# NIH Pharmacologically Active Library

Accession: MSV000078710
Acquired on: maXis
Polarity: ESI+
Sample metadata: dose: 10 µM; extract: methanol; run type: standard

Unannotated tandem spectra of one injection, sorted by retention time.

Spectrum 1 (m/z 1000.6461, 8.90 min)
200.147 9
201.092 9
258.152 9
331.109 11
332.197 10
335.149 9
352.189 26
362.165 10
370.198 18
380.179 9
390.205 10
398.136 9
398.195 15
399.201 11
400.208 10
408.170 12
426.189 16
444.191 27
445.198 16
462.210 12
464.237 9
471.271 9
518.278 15
531.299 13
572.394 10
659.355 10
820.552 12
824.516 10
883.644 9
940.583 24
941.648 24
942.643 12
943.617 14
949.008 11
998.661 11
1000.634 100

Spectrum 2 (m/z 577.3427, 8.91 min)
107.085 24
109.919 22
127.029 23
150.935 26
160.150 29
166.042 28
168.936 76
169.937 23
170.934 31
179.177 23
186.946 31
187.956 24
188.953 21
205.037 26
240.959 100
241.964 21
242.957 60
243.957 21
243.981 25
262.171 20
270.106 30
289.151 29
295.313 20
359.300 21
408.786 20
409.143 38
410.151 39
411.148 58
432.446 25
466.341 22
495.480 21
535.404 24
538.351 20
575.399 51
575.435 23
577.338 49

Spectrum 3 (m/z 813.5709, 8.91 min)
136.108 23
187.081 29
213.094 31
242.150 20
249.106 25
277.108 23
283.119 21
289.163 28
290.166 45
293.170 57
298.137 20
305.101 29
305.147 24
320.147 20
323.108 23
334.168 23
344.147 24
360.139 30
362.154 61
429.259 27
472.274 22
477.322 24
532.287 46
533.292 22
537.387 24
588.348 29
601.417 20
644.409 100
645.393 21
683.422 24
700.461 25
705.418 24
754.514 22
755.556 42
756.532 58
757.527 43

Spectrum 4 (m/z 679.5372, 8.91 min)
139.074 36
149.097 35
163.123 36
196.014 35
209.156 34
226.103 35
233.135 35
249.159 37
271.121 40
279.132 69
293.182 40
307.108 38
307.195 34
335.195 100
353.207 58
383.144 48
391.259 78
399.161 44
400.132 40
409.275 53
410.277 35
418.240 36
434.124 35
435.223 32
455.301 34
511.297 47
551.359 35
555.943 35
589.346 32
600.433 36
603.416 32
616.477 38
643.612 35
677.445 46
677.550 41
677.975 44

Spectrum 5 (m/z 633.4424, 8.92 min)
108.079 9
122.034 9
122.100 11
125.056 10
149.060 15
159.082 9
169.052 10
179.104 10
181.097 10
189.093 10
190.123 10
195.066 24
223.049 9
249.101 10
253.109 13
254.161 10
320.972 9
393.220 9
409.186 12
410.244 9
411.201 28
412.205 21
465.239 10
466.255 14
521.302 48
521.368 9
522.309 23
522.375 9
523.328 40
524.144 10
524.330 13
536.639 9
577.367 13
579.372 9
610.871 12
633.434 100

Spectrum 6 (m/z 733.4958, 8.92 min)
120.087 18
121.022 19
149.058 19
163.111 26
179.108 18
205.087 26
209.079 18
211.094 30
235.099 59
239.092 32
279.083 26
335.219 18
375.137 20
379.085 33
393.148 25
409.208 19
435.148 26
447.211 18
449.215 19
450.229 18
482.773 20
509.232 38
561.347 22
562.354 23
565.305 26
621.363 100
621.429 20
622.331 18
622.379 47
623.371 26
623.412 31
673.464 25
675.485 19
677.421 20
730.527 24
731.520 28

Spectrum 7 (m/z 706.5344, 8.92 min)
100.076 25
127.150 24
128.033 41
136.120 27
200.114 29
207.103 25
234.147 24
242.121 39
260.132 48
261.135 26
262.143 48
278.138 49
289.185 25
306.133 50
307.132 25
324.142 41
340.354 34
352.140 32
392.279 26
418.255 25
436.275 38
438.289 70
464.257 43
465.276 30
482.272 86
488.338 26
507.286 26
537.386 30
543.698 25
594.390 100
595.406 51
662.441 32
665.384 25
701.728 27
703.493 33
704.509 39

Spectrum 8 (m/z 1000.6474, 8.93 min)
133.075 7
266.179 7
306.188 7
307.170 11
352.189 11
358.204 11
362.167 7
370.207 11
380.183 13
381.190 8
386.196 9
398.199 18
399.198 10
415.278 7
426.193 7
444.199 7
459.251 7
483.324 7
518.256 7
537.402 13
539.411 8
540.411 7
708.467 12
769.479 11
829.499 9
830.497 8
830.514 8
880.566 9
881.613 7
940.611 18
941.616 15
941.631 21
944.604 8
944.667 9
989.305 7
1000.634 100

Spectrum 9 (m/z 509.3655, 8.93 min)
121.060 18
122.910 23
125.127 20
131.085 19
149.914 25
159.195 21
177.017 24
213.089 18
219.874 24
255.253 18
262.107 25
282.281 19
285.114 35
286.120 22
300.110 20
336.791 20
346.254 26
356.191 21
356.232 19
364.218 31
384.799 18
393.728 17
397.236 100
398.245 76
411.240 19
424.323 17
464.495 22
467.395 17
468.339 26
469.329 19
494.471 18
505.329 20
505.365 20
506.340 51
507.338 28
507.434 25

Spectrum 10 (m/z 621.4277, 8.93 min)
104.856 11
108.912 10
111.064 12
124.041 11
140.941 10
160.960 10
168.938 20
170.936 22
188.948 15
190.957 11
224.949 14
240.958 95
241.961 19
242.957 100
243.957 11
244.946 10
248.052 16
304.102 10
311.315 11
380.295 12
398.139 10
409.145 37
410.160 18
411.141 31
421.008 10
454.219 20
503.447 10
510.253 12
566.323 11
573.109 10
577.335 66
578.335 26
579.335 63
580.338 21
619.381 17
619.444 11

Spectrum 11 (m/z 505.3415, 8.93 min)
50.975 39
84.955 30
115.966 34
124.120 44
132.073 38
135.041 32
143.085 56
167.997 30
171.112 30
173.049 38
187.795 45
189.091 32
191.173 42
206.019 32
206.168 41
215.137 30
240.175 33
243.198 31
255.161 32
274.174 34
282.271 34
330.140 42
334.195 46
397.231 100
422.161 30
467.337 59
489.301 46
503.323 50
503.410 32
503.445 50
503.813 45

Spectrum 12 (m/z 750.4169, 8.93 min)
113.097 6
180.113 7
196.111 6
251.099 6
286.874 7
341.247 6
345.126 6
465.169 6
477.744 6
480.576 6
489.196 6
521.228 6
523.224 6
553.342 6
562.335 6
575.379 6
592.602 7
596.213 6
604.845 6
632.417 11
655.293 6
655.324 11
656.314 6
689.037 6
693.356 14
694.363 8
695.354 13
696.362 13
709.382 100
710.383 33
711.374 75
712.369 19
721.457 8
736.470 7
747.584 7
748.564 11
